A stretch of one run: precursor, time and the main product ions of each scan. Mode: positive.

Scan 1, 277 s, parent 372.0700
MZ: 327.009, h: 0.05
MZ: 269.187, h: 0.02
MZ: 251.000, h: 0.22
MZ: 174.992, h: 0.36
MZ: 98.984, h: 1.00

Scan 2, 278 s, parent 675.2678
MZ: 675.266, h: 1.00
MZ: 660.240, h: 0.07
MZ: 657.260, h: 0.11
MZ: 655.261, h: 0.02
MZ: 644.254, h: 0.14
MZ: 643.237, h: 0.07
MZ: 555.195, h: 0.03
MZ: 525.341, h: 0.02
MZ: 515.189, h: 0.02
MZ: 497.181, h: 0.16
MZ: 469.154, h: 0.03
MZ: 241.108, h: 0.02
MZ: 122.148, h: 0.01

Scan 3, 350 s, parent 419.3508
MZ: 419.352, h: 0.51
MZ: 153.055, h: 1.00
MZ: 125.060, h: 0.34
MZ: 95.086, h: 0.05

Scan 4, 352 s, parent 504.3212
MZ: 487.297, h: 0.24
MZ: 431.235, h: 0.38
MZ: 375.172, h: 1.00
MZ: 319.110, h: 0.46
MZ: 263.046, h: 0.19
MZ: 221.155, h: 0.02

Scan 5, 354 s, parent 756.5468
MZ: 644.531, h: 0.09
MZ: 388.293, h: 0.03
MZ: 387.292, h: 0.03
MZ: 332.266, h: 0.11
MZ: 331.261, h: 0.08
MZ: 184.073, h: 1.00
MZ: 175.148, h: 0.02
MZ: 169.026, h: 0.05
MZ: 125.000, h: 0.06
MZ: 113.000, h: 0.02
MZ: 86.096, h: 0.14
MZ: 81.070, h: 0.02

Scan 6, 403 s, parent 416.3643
MZ: 416.365, h: 0.78
MZ: 205.122, h: 0.03
MZ: 192.110, h: 0.02
MZ: 191.107, h: 0.28
MZ: 178.094, h: 0.03
MZ: 177.091, h: 0.06
MZ: 164.083, h: 0.04
MZ: 152.083, h: 0.10
MZ: 151.075, h: 1.00
MZ: 150.068, h: 0.21
MZ: 123.080, h: 0.03
MZ: 122.073, h: 0.03

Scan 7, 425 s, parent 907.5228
MZ: 852.600, h: 0.03
MZ: 629.222, h: 0.31
MZ: 628.217, h: 0.15
MZ: 601.231, h: 0.03
MZ: 597.198, h: 0.17
MZ: 569.204, h: 1.00
MZ: 553.027, h: 0.02
MZ: 541.211, h: 0.12
MZ: 496.170, h: 0.13
MZ: 495.165, h: 0.04
MZ: 469.190, h: 0.02
MZ: 467.172, h: 0.04
MZ: 443.689, h: 0.02
MZ: 441.191, h: 0.02
MZ: 433.238, h: 0.03
MZ: 308.222, h: 0.02
MZ: 273.837, h: 0.02
MZ: 242.840, h: 0.03

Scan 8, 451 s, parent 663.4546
MZ: 663.455, h: 0.04
MZ: 607.391, h: 0.24
MZ: 551.329, h: 0.46
MZ: 495.266, h: 1.00
MZ: 439.204, h: 0.71
MZ: 383.192, h: 0.02
MZ: 383.141, h: 0.52
MZ: 327.078, h: 0.36
MZ: 327.042, h: 0.02

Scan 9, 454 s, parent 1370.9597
MZ: 1362.601, h: 0.02
MZ: 1220.973, h: 0.02
MZ: 1140.383, h: 0.02
MZ: 958.748, h: 0.02
MZ: 708.516, h: 0.03
MZ: 663.455, h: 0.74
MZ: 607.393, h: 0.50
MZ: 551.329, h: 0.49
MZ: 495.267, h: 1.00
MZ: 473.504, h: 0.02
MZ: 448.020, h: 0.02
MZ: 439.204, h: 0.43
MZ: 383.143, h: 0.14

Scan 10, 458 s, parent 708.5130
MZ: 663.454, h: 0.62
MZ: 607.392, h: 0.82
MZ: 596.474, h: 0.09
MZ: 551.329, h: 0.66
MZ: 495.266, h: 1.00
MZ: 439.204, h: 0.58
MZ: 383.141, h: 0.34
MZ: 327.077, h: 0.13
MZ: 134.982, h: 0.06

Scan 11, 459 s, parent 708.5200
MZ: 663.454, h: 0.33
MZ: 607.391, h: 0.54
MZ: 596.475, h: 0.28
MZ: 574.494, h: 0.06
MZ: 551.329, h: 0.50
MZ: 495.266, h: 1.00
MZ: 439.204, h: 0.47
MZ: 383.141, h: 0.29
MZ: 327.079, h: 0.13
MZ: 134.982, h: 0.23

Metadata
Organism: Cucumis melo
Instrument: q-exactive
This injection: treatment: seed bacterization with Bacillus subtilis 3610; material: leaf; time: 45 days plant
Data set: Bacterized plants 2 - control and 3610
